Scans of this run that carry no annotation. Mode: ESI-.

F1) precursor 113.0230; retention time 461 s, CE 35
mass/charge: 68.994,71.012,71.049,86.031,87.035
Height: 10.0,100.0,21.3,5.8,9.9

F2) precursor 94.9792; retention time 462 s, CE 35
mass/charge: 76.969,94.979
Height: 100.0,72.3

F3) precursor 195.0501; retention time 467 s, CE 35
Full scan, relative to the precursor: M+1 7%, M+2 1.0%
mass/charge: 59.012,71.012,72.992,75.007,85.028,87.007,89.023,99.007,129.018,159.029,195.050
Height: 9.6,10.5,5.5,100.0,7.7,14.3,7.7,25.5,50.2,18.5,69.6

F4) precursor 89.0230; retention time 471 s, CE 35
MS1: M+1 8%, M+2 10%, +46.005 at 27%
mass/charge: 54.449,56.750,59.012,74.989,75.961
Height: 8.7,7.4,17.1,100.0,9.9

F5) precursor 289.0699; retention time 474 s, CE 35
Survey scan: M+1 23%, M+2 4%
mass/charge: 79.956,80.964,124.006,166.017,167.020,168.024,169.014
Height: 13.5,16.3,10.5,85.0,14.7,100.0,5.1

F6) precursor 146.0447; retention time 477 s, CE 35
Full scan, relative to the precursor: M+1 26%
mass/charge: 102.055,128.034,146.045
Height: 100.0,56.5,39.2

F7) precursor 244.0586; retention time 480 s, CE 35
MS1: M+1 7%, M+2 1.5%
mass/charge: 60.992,78.958,95.960,96.968,122.984,152.011
Height: 59.7,100.0,28.5,73.9,24.7,18.3

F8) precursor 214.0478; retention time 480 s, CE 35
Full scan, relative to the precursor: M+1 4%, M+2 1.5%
mass/charge: 78.958,140.010,152.995,214.048
Height: 60.1,100.0,24.7,38.8

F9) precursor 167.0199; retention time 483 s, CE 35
mass/charge: 68.994,78.958,79.956,80.964,95.960,124.006,136.006,137.009,167.020
Height: 100.0,5.0,33.8,21.8,6.3,5.1,4.6,5.1,13.8

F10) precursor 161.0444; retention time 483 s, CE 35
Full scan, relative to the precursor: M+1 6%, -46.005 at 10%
mass/charge: 56.961,59.013,59.040,72.100,73.022,75.007,96.965,101.023,101.050,103.002
Height: 12.7,38.7,14.0,14.1,14.2,54.7,39.4,27.1,18.4,100.0

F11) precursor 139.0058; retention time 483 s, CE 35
mass/charge: 52.519,65.491,66.970,70.443,73.028,77.234,78.957,81.813,85.631,99.754,100.708,120.405,133.428
Height: 27.5,24.8,27.2,26.4,100.0,23.5,45.7,32.1,27.4,26.8,27.7,32.3,30.3

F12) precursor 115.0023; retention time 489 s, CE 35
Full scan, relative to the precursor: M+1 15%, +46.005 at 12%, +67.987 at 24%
mass/charge: 59.012,68.994,71.012,71.049,72.016,115.002
Height: 4.2,8.9,100.0,7.6,6.9,8.7

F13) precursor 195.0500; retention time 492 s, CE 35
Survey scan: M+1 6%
mass/charge: 59.013,71.012,72.991,75.007,85.028,87.007,89.023,99.007,111.007,129.018,159.029,177.039,195.050
Height: 5.9,10.2,4.4,100.0,6.2,15.8,10.6,16.4,4.3,43.9,18.5,6.8,66.5

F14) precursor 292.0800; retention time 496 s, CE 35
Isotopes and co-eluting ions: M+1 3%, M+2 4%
mass/charge: 79.956,80.964,124.006,168.023
Height: 6.3,8.6,7.4,100.0

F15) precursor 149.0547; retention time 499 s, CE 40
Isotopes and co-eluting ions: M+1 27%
mass/charge: 104.061,105.065,131.044,149.055
Height: 100.0,47.5,60.9,31.8

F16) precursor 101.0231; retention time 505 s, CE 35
mass/charge: 55.018,56.994,60.992,71.013,83.012,99.041,101.023
Height: 7.4,100.0,56.4,5.6,5.6,4.7,4.1

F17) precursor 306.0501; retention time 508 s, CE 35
mass/charge: 58.029,62.027,63.980,74.024,78.958,88.039,96.968,99.055,115.003,128.034,132.029,134.036,143.045,157.002,160.007,171.005,172.010,173.012,234.171
Height: 5.4,5.4,5.4,9.3,100.0,19.0,32.2,8.6,5.3,31.1,97.2,8.0,41.5,5.4,11.9,66.4,9.2,15.3,5.7

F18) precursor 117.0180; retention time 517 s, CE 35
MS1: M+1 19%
mass/charge: 73.028,99.007,117.018
Height: 100.0,8.8,25.6

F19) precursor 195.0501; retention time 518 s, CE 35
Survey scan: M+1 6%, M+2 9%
mass/charge: 59.012,59.015,72.992,75.007,80.097,80.964,87.007,89.023,99.007,107.049,128.033,129.018,155.014,176.928,177.039,195.050
Height: 11.3,9.7,16.3,100.0,11.0,19.9,10.8,11.5,17.9,15.6,10.1,40.3,24.3,12.6,11.7,69.6

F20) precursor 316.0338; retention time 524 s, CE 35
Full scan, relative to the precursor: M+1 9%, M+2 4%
mass/charge: 80.964,124.006,152.001,219.991,238.002,262.002,298.023
Height: 6.3,100.0,6.2,22.7,8.0,4.9,27.3

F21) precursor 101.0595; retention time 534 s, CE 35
mass/charge: 52.958,56.896,56.947,57.033,59.013,59.024
Height: 6.3,4.9,5.2,57.9,100.0,15.6

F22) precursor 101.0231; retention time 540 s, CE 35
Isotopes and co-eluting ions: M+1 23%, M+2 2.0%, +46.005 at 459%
mass/charge: 56.994,57.033,60.992,99.042,101.023
Height: 100.0,4.9,52.1,4.5,18.0

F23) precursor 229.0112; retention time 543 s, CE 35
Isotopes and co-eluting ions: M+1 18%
mass/charge: 78.958,96.968,138.979
Height: 45.7,100.0,15.9

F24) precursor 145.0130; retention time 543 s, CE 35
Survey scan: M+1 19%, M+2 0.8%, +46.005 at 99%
mass/charge: 56.994,57.033,73.028,101.023,145.013
Height: 4.9,11.3,15.2,100.0,11.9

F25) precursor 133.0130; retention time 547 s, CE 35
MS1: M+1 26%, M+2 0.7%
mass/charge: 71.012,72.992,89.023,115.002,133.013
Height: 40.0,8.9,5.6,100.0,39.8

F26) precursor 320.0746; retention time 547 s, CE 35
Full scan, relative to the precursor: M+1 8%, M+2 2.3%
mass/charge: 78.958,96.968,138.979,210.999
Height: 100.0,48.4,9.2,6.5

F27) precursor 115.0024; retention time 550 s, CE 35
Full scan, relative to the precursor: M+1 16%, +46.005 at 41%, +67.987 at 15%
mass/charge: 68.994,71.012,71.049,115.003
Height: 4.9,100.0,10.2,11.6

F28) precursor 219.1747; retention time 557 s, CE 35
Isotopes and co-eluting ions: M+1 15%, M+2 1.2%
mass/charge: 219.079,219.119,219.140,219.175,219.220,219.259
Height: 0.6,0.5,1.5,100.0,1.0,1.2

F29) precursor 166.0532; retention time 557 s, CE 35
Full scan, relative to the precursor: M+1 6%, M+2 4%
mass/charge: 79.956,80.964,122.023,122.032,166.053
Height: 35.1,2.9,1.6,6.9,100.0

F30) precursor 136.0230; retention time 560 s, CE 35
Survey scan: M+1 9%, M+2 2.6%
mass/charge: 73.019,74.023,74.999,118.012,136.023
Height: 28.4,11.6,5.1,100.0,40.4

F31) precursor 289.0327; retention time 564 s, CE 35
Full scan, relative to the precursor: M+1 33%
mass/charge: 78.958,96.968,199.001
Height: 19.4,100.0,4.2

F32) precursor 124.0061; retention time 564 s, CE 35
mass/charge: 50.200,57.844,63.353,65.612,66.438,75.685,76.627,79.956,91.243,111.468,124.006
Height: 2.3,2.7,2.4,2.4,2.2,2.7,2.5,36.4,8.0,2.9,100.0

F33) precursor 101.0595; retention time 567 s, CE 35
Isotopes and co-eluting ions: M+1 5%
mass/charge: 57.033,59.012,59.049,79.923,88.021,91.959
Height: 30.0,100.0,6.6,4.2,4.2,4.1

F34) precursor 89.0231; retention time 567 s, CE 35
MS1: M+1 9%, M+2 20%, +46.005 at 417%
mass/charge: 59.012,61.910,74.989,83.057
Height: 28.7,9.3,100.0,9.7

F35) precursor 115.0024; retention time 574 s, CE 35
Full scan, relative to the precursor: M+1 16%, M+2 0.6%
mass/charge: 68.994,71.012,71.049,115.002
Height: 4.4,100.0,5.6,9.7

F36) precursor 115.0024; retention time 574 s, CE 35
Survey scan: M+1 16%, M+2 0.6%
mass/charge: 60.992,71.049,72.016,72.968,73.028,96.868,99.007
Height: 100.0,9.9,16.2,39.0,98.3,7.3,9.3

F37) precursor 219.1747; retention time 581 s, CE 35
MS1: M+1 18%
mass/charge: 219.093,219.139,219.175,219.221,219.269
Height: 1.1,1.1,100.0,0.9,0.9

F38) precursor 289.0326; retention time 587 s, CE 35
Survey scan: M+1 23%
mass/charge: 78.958,87.008,96.968,101.023,131.082,132.030,138.979,173.103
Height: 14.6,5.3,100.0,4.9,4.4,8.2,5.0,4.3

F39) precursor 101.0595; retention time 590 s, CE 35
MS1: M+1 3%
mass/charge: 57.033,59.012,59.024,59.049
Height: 100.0,91.4,33.2,19.6

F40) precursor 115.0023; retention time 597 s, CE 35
mass/charge: 68.995,71.012,71.049,90.880,115.003
Height: 12.1,100.0,13.8,5.0,16.9

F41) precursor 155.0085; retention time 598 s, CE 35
mass/charge: 67.018,67.029,78.958,83.012,96.968,110.991,111.008,111.019,138.039,155.009
Height: 11.8,57.7,100.0,12.9,23.3,7.4,8.9,56.1,7.2,9.3

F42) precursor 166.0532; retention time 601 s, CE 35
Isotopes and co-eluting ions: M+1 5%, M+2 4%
mass/charge: 79.956,80.964,166.053
Height: 34.4,2.9,100.0

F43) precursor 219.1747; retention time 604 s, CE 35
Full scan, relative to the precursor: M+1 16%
mass/charge: 219.090,219.140,219.175,219.220,219.269
Height: 1.4,1.3,100.0,1.2,1.1

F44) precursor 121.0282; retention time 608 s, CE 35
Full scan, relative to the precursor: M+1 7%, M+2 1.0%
mass/charge: 71.047,93.033,94.992,107.044,116.887,121.028
Height: 2.0,9.6,12.1,2.3,2.3,100.0

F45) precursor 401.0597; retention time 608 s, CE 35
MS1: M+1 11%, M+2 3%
mass/charge: 58.028,78.958,96.008,96.959,96.968,128.034,146.045,155.045,182.045,226.035,238.909,285.072
Height: 7.1,7.3,50.2,9.9,4.3,100.0,25.2,14.1,27.4,11.2,5.9,19.3

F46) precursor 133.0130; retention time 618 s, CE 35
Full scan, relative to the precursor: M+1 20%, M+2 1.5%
mass/charge: 71.012,72.992,89.023,90.970,115.002,133.013
Height: 46.9,7.6,5.0,15.6,100.0,41.3

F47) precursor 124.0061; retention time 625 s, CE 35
mass/charge: 79.956,119.942,124.006
Height: 28.3,13.7,100.0

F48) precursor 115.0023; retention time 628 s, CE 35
mass/charge: 58.990,68.994,71.012,71.049,115.003
Height: 4.2,13.8,100.0,13.8,12.3

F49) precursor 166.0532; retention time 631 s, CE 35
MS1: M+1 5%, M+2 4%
mass/charge: 79.956,80.964,166.053
Height: 36.0,3.5,100.0

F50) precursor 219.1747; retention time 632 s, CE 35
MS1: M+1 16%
mass/charge: 96.959,98.954,219.175
Height: 1.1,0.6,100.0

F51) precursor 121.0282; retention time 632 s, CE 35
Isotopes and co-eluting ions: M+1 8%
mass/charge: 76.895,90.952,93.033,94.992,121.028
Height: 2.3,2.4,7.5,16.1,100.0

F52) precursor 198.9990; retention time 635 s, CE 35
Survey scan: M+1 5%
mass/charge: 58.993,68.994,78.958,128.996,146.986
Height: 23.2,28.4,4.4,100.0,14.5

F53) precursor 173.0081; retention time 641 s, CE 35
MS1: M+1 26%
mass/charge: 85.028,111.007,129.018,154.946,154.959
Height: 100.0,9.1,14.1,5.5,4.4

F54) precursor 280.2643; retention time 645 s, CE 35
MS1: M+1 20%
mass/charge: 58.029,96.959,96.968,204.820,206.092,280.264
Height: 97.1,24.7,22.5,18.3,15.8,100.0

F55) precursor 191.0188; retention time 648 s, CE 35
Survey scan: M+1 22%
mass/charge: 85.028,87.007,111.007,129.018,191.019
Height: 29.3,49.0,100.0,7.3,6.6

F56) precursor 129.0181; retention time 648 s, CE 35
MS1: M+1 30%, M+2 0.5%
mass/charge: 58.993,68.994,85.028,129.017
Height: 47.9,41.4,100.0,6.8

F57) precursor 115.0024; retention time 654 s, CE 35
mass/charge: 59.012,68.994,71.012,71.049,72.973,77.035,87.055,93.908,115.003
Height: 8.8,15.5,100.0,12.0,5.3,5.2,9.0,7.6,10.6

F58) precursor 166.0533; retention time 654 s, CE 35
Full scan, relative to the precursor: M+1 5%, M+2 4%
mass/charge: 79.956,80.964,166.053
Height: 33.1,2.7,100.0

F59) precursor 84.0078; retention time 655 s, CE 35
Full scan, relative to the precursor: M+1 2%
mass/charge: 57.320,65.066,65.769
Height: 100.0,88.1,89.9

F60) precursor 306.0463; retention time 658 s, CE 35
mass/charge: 78.958,82.891,85.888,98.023,128.034,131.081,143.045,160.006,166.053
Height: 11.2,10.1,12.4,24.1,18.1,14.5,22.0,11.3,100.0

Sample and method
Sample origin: Mus musculus
Acquired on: Thermo Q Exactive Orbitrap
Treatment: 13C-glucose infusion of dam for 3 hours
Time: embryonic day 12
Material: fetal heart
Health: diabetic pregnancy (hyperglycemic)
Genotype: Akita diabetic dam
Sample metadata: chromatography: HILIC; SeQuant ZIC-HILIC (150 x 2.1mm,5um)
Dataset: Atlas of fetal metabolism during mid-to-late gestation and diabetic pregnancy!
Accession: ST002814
